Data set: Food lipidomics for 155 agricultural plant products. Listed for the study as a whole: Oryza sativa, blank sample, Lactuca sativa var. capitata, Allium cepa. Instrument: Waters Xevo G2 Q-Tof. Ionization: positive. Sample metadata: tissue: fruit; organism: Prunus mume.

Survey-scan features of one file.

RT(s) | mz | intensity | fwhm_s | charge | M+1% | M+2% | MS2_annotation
13 | 365.105 | 5.0e3 | 3 | - | - | - |
14 | 579.152 | 1.9e3 | 7 | - | - | - |
16 | 309.096 | 4.7e4 | 9 | 1 | 17 | 3 |
16 | 339.108 | 1.4e4 | 7 | - | - | - |
16 | 147.045 | 1.2e4 | 7 | 1 | 13 | - |
16 | 163.040 | 1.1e4 | 7 | 1 | 6 | - |
16 | 355.103 | 7.0e3 | 7 | - | - | - |
16 | 420.187 | 6.9e3 | 7 | - | - | - |
16 | 133.061 | 5.5e3 | 9 | - | - | - |
16 | 291.088 | 4.1e3 | 7 | - | - | - |
16 | 177.055 | 3.9e3 | 7 | - | - | - |
16 | 704.239 | 3.9e3 | 8 | - | - | - |
16 | 516.158 | 3.4e3 | 8 | - | - | - |
16 | 718.245 | 2.7e3 | 8 | - | - | - |
16 | 662.225 | 2.6e3 | 6 | - | - | - |
16 | 130.051 | 2.0e3 | 8 | - | - | - |
16 | 207.102 | 1.6e3 | 6 | - | - | - |
18 | 351.107 | 1.5e5 | 8 | 1 | 20 | - | [4-acetyloxy-2,5-dihydroxy-6-(hydroxymethyl)oxan-3-yl] (E)-3-(4-hydroxyphenyl)prop-2-enoate, C17H20O9 [M+H-H2O]+
18 | 393.117 | 9.2e4 | 10 | 1 | 21 | - |
18 | 147.031 | 3.4e4 | 7 | - | - | - |
18 | 129.019 | 3.1e4 | 7 | - | - | - |
18 | 381.118 | 3.0e4 | 9 | 1 | 24 | - |
18 | 175.024 | 2.2e4 | 7 | - | - | - |
18 | 632.217 | 1.1e4 | 8 | 1 | 28 | - |
18 | 157.014 | 8.6e3 | 7 | - | - | - |
18 | 273.076 | 7.9e3 | 8 | - | - | - |
18 | 639.191 | 7.5e3 | 8 | - | - | - |
18 | 679.296 | 6.4e3 | 8 | - | - | - |
18 | 180.087 | 6.2e3 | 8 | - | - | - |
18 | 423.128 | 6.0e3 | 8 | - | - | - |
18 | 145.050 | 5.4e3 | 8 | - | - | - |
18 | 163.062 | 4.5e3 | 10 | - | - | - |
18 | 597.181 | 4.3e3 | 9 | - | - | - |
18 | 127.040 | 3.8e3 | 9 | - | - | - |
18 | 295.102 | 2.5e3 | 10 | - | - | - |
18 | 247.081 | 2.4e3 | 8 | - | - | - |
18 | 676.234 | 2.4e3 | 9 | - | - | - |
18 | 157.050 | 2.2e3 | 6 | - | - | - |
18 | 207.139 | 2.0e3 | 10 | - | - | - |
20 | 165.092 | 1.3e4 | 8 | - | - | - |
20 | 247.133 | 5.2e3 | 8 | - | - | - |
20 | 153.128 | 4.3e3 | 8 | - | - | - |
20 | 644.269 | 2.3e3 | 10 | - | - | - |
20 | 197.154 | 1.8e3 | 12 | - | - | - |
20 | 133.065 | 1.6e3 | 13 | - | - | - |
20 | 167.108 | 1.6e3 | 9 | - | - | - |
20 | 187.135 | 1.5e3 | 11 | - | - | - |
22 | 645.291 | 1.7e4 | 9 | 1 | 38 | - |
22 | 643.275 | 5.1e3 | 10 | 1 | 32 | - |
22 | 155.975 | 1.9e3 | 14 | - | - | - |
24 | 197.002 | 2.3e3 | 30 | - | - | - |
24 | 171.149 | 1.8e3 | 8 | - | - | - |
24 | 305.966 | 1.5e3 | 10 | - | - | - |
26 | 215.164 | 1.8e3 | 15 | - | - | - |
34 | 469.331 | 3.1e3 | 10 | - | - | - |
34 | 505.352 | 2.1e3 | 4 | - | - | - |
36 | 503.335 | 1.9e3 | 5 | - | - | - |
38 | 225.198 | 1.7e3 | 5 | - | - | - |
42 | 505.352 | 2.1e3 | 10 | - | - | - |
43 | 487.340 | 1.5e3 | 7 | - | - | - |
44 | 207.139 | 1.9e3 | 7 | 1 | 21 | - |
45 | 269.202 | 2.1e3 | 11 | - | - | - |
47 | 268.193 | 2.6e3 | 7 | - | - | - |
47 | 207.140 | 1.8e3 | 5 | - | - | - |
48 | 267.186 | 5.6e3 | 6 | - | - | - |
57 | 453.336 | 1.8e3 | 7 | - | - | - |
58 | 471.346 | 3.3e3 | 10 | - | - | - |
58 | 506.385 | 1.9e3 | 9 | - | - | - |
59 | 489.357 | 3.2e3 | 9 | 1 | 31 | - |
60 | 406.072 | 2.3e3 | 6 | - | - | - |
61 | 129.020 | 1.5e3 | 13 | - | - | - |
72 | 665.401 | 2.2e3 | 7 | - | - | - |
74 | 453.335 | 1.2e4 | 7 | 1 | 33 | - |
75 | 489.355 | 7.3e3 | 7 | - | - | - |
75 | 471.346 | 3.9e3 | 8 | - | - | - |
76 | 506.383 | 2.8e3 | 8 | - | - | - |
76 | 472.349 | 1.4e3 | 7 | - | - | - |
77 | 490.358 | 2.3e3 | 7 | - | - | - |
78 | 279.159 | 1.9e3 | 8 | 1 | 26 | - |
78 | 635.391 | 6.1e3 | 8 | 1 | 56 | 10 |
78 | 149.025 | 4.7e3 | 7 | - | - | - |
79 | 518.322 | 3.9e3 | 12 | - | - | - |
79 | 316.284 | 5.8e3 | 7 | - | - | - |
84 | 666.400 | 1.6e3 | 3 | - | - | - |
85 | 665.403 | 2.8e3 | 6 | 1 | 69 | 26 |
85 | 455.355 | 2.5e3 | 2 | - | - | - |
85 | 454.337 | 2.2e3 | 5 | - | - | - |
86 | 635.391 | 1.1e4 | 7 | 1 | 43 | 12 |
86 | 435.324 | 2.6e3 | 6 | - | - | - |
87 | 453.334 | 7.1e3 | 6 | - | - | - |
87 | 473.362 | 1.8e3 | 6 | 1 | 37 | - |
88 | 471.345 | 2.5e3 | 7 | 1 | 31 | - |
91 | 318.299 | 2.1e4 | 6 | 1 | 23 | 5 |
97 | 520.335 | 1.7e3 | 6 | - | - | - |
101 | 228.233 | 2.1e3 | 2 | - | - | - |
101 | 342.298 | 3.6e3 | 5 | - | - | - |
103 | 473.360 | 3.9e3 | 7 | - | - | - |
103 | 302.302 | 2.9e3 | 4 | - | - | - |
103 | 490.387 | 3.5e3 | 5 | 1 | 31 | - |
103 | 455.351 | 2.6e3 | 9 | - | - | - |
104 | 300.287 | 4.3e3 | 4 | 1 | 20 | - |
106 | 455.354 | 1.6e3 | 3 | 1 | 28 | - |
108 | 487.295 | 7.4e3 | 4 | 1 | 25 | 4 |
108 | 619.399 | 1.9e3 | 5 | - | - | - |
108 | 545.345 | 1.7e3 | 4 | - | - | - |
108 | 546.358 | 1.6e3 | 3 | - | - | - |
109 | 504.322 | 1.4e4 | 4 | 1 | 32 | 6 |
109 | 518.336 | 2.2e3 | 4 | - | - | - |
114 | 344.314 | 5.0e3 | 4 | 1 | 27 | - |
115 | 496.337 | 8.4e3 | 5 | 1 | 30 | - |
116 | 455.350 | 3.6e3 | 4 | 1 | 33 | - |
124 | 455.351 | 2.2e3 | 3 | - | - | - |
124 | 649.410 | 1.8e3 | 2 | - | - | - |
125 | 438.345 | 1.5e3 | 6 | - | - | - |
127 | 619.401 | 6.3e3 | 7 | 1 | 40 | 6 |
131 | 566.382 | 2.3e5 | 5 | 1 | 32 | 7 |
131 | 184.073 | 1.5e3 | 4 | - | - | - |
132 | 455.349 | 1.9e3 | 9 | - | - | - |
133 | 437.342 | 5.8e3 | 4 | - | - | - |
135 | 301.251 | 2.9e3 | 3 | - | - | - |
135 | 282.276 | 2.6e3 | 4 | - | - | - |
137 | 315.252 | 3.1e4 | 4 | 1 | 21 | - |
138 | 147.930 | 1.6e3 | 14 | - | - | - |
138 | 568.380 | 1.5e3 | 8 | - | - | - |
141 | 439.356 | 9.6e4 | 5 | 1 | 36 | 5 |
141 | 457.367 | 3.8e4 | 6 | 1 | 35 | - |
141 | 411.361 | 2.6e4 | 7 | 1 | 35 | - |
141 | 191.179 | 1.7e4 | 6 | - | - | - |
141 | 474.395 | 1.3e4 | 6 | - | - | - |
143 | 256.263 | 3.4e3 | 6 | - | - | - |
143 | 580.398 | 1.8e3 | 5 | - | - | - |
146 | 303.267 | 1.2e4 | 3 | 1 | 21 | - |
146 | 524.370 | 2.3e3 | 4 | - | - | - |
146 | 398.324 | 2.0e3 | 3 | 1 | 35 | - |
146 | 277.251 | 4.2e3 | 3 | 1 | 21 | - |
147 | 295.263 | 1.6e3 | 4 | - | - | - |
150 | 600.417 | 1.9e3 | 3 | 1 | 57 | - |
153 | 303.268 | 1.5e3 | 3 | - | - | - |
155 | 600.416 | 1.9e3 | 3 | - | - | - |
156 | 603.402 | 1.6e3 | 3 | - | - | - |
159 | 282.221 | 1.1e4 | 3 | 1 | 23 | - |
160 | 215.017 | 3.6e3 | 3 | - | - | - |
161 | 215.016 | 3.8e3 | 33 | - | - | - |
163 | 228.195 | 1.8e3 | 3 | - | - | - |
166 | 1138.666 | 1.8e3 | 4 | - | - | - |
167 | 794.533 | 1.9e3 | 6 | 1 | 56 | - |
168 | 284.294 | 1.1e4 | 3 | 1 | 17 | - |
172 | 439.356 | 1.4e4 | 4 | 1 | 30 | - |
176 | 600.416 | 1.2e4 | 4 | - | - | - |
176 | 601.421 | 9.9e3 | 4 | 1 | 35 | 10 |
182 | 215.017 | 3.7e3 | 12 | 1 | 7 | - |
187 | 600.415 | 1.1e4 | 4 | - | - | - |
187 | 601.419 | 9.4e3 | 4 | 1 | 30 | 6 |
187 | 149.024 | 9.3e3 | 8 | - | - | - |
187 | 450.355 | 2.5e3 | 6 | 1 | 39 | - |
187 | 436.342 | 1.7e3 | 5 | - | - | - |
188 | 391.283 | 3.3e4 | 7 | 1 | 29 | 7 |
188 | 279.159 | 5.7e3 | 4 | 1 | 11 | - |
188 | 167.034 | 5.1e3 | 8 | 1 | 10 | - |
188 | 209.081 | 2.0e3 | 6 | 1 | 13 | - |
188 | 736.491 | 2.0e3 | 4 | - | - | - |
189 | 584.418 | 3.8e3 | 3 | - | - | - |
190 | 585.422 | 3.3e3 | 5 | - | - | - |
190 | 772.544 | 2.5e3 | 5 | - | - | - |
190 | 395.365 | 5.3e3 | 4 | 1 | 30 | - |
190 | 592.455 | 4.3e3 | 4 | - | - | - |
190 | 371.314 | 3.6e3 | 5 | 1 | 24 | - |
192 | 772.551 | 1.7e3 | 2 | 1 | 36 | - |
193 | 855.497 | 3.4e3 | 3 | 1 | 42 | - |
193 | 167.034 | 1.6e3 | 4 | - | - | - |
193 | 595.473 | 2.2e3 | 3 | 1 | 62 | 14 |
194 | 872.525 | 4.9e3 | 3 | 1 | 52 | 18 |
194 | 595.468 | 2.4e3 | 4 | - | - | - |
195 | 586.422 | 3.0e3 | 4 | - | - | - |
196 | 383.367 | 1.5e4 | 4 | 1 | 38 | 5 |
196 | 580.455 | 8.6e3 | 4 | 1 | 33 | 9 |
196 | 312.326 | 3.7e3 | 3 | 1 | 20 | - |
196 | 384.376 | 2.8e3 | 3 | - | - | - |
196 | 1147.836 | 1.7e3 | 3 | 1 | 35 | - |
196 | 584.421 | 6.0e3 | 5 | - | - | - |
198 | 395.366 | 8.4e3 | 4 | 1 | 30 | - |
198 | 592.454 | 8.3e3 | 3 | 1 | 41 | - |
199 | 738.503 | 4.2e3 | 3 | 1 | 42 | 15 |
199 | 392.281 | 1.6e3 | 4 | - | - | - |
199 | 215.015 | 1.7e3 | 4 | - | - | - |
201 | 338.341 | 1.9e4 | 4 | 1 | 22 | 4 |
201 | 818.550 | 1.7e3 | 4 | 1 | 57 | - |
201 | 215.018 | 1.6e3 | 6 | - | - | - |
203 | 599.428 | 4.5e3 | 7 | 1 | 38 | - |
204 | 397.382 | 7.1e4 | 5 | 1 | 33 | 5 |
204 | 594.470 | 4.8e4 | 5 | 1 | 41 | 11 | C35H64NO6+
204 | 1170.909 | 6.0e3 | 5 | 1 | 68 | 35 |
204 | 1175.864 | 3.5e3 | 5 | 1 | 70 | 36 |
204 | 874.541 | 2.9e3 | 3 | - | - | - |
204 | 1074.630 | 2.2e3 | 4 | 1 | 41 | - |
209 | 568.425 | 2.3e4 | 4 | 1 | 43 | 11 |
209 | 551.421 | 3.7e3 | 5 | 1 | 46 | - |
209 | 419.314 | 2.7e3 | 10 | 1 | 32 | - |
210 | 399.346 | 9.0e3 | 9 | 1 | 29 | - |
210 | 959.568 | 8.7e3 | 6 | 1 | 55 | - |
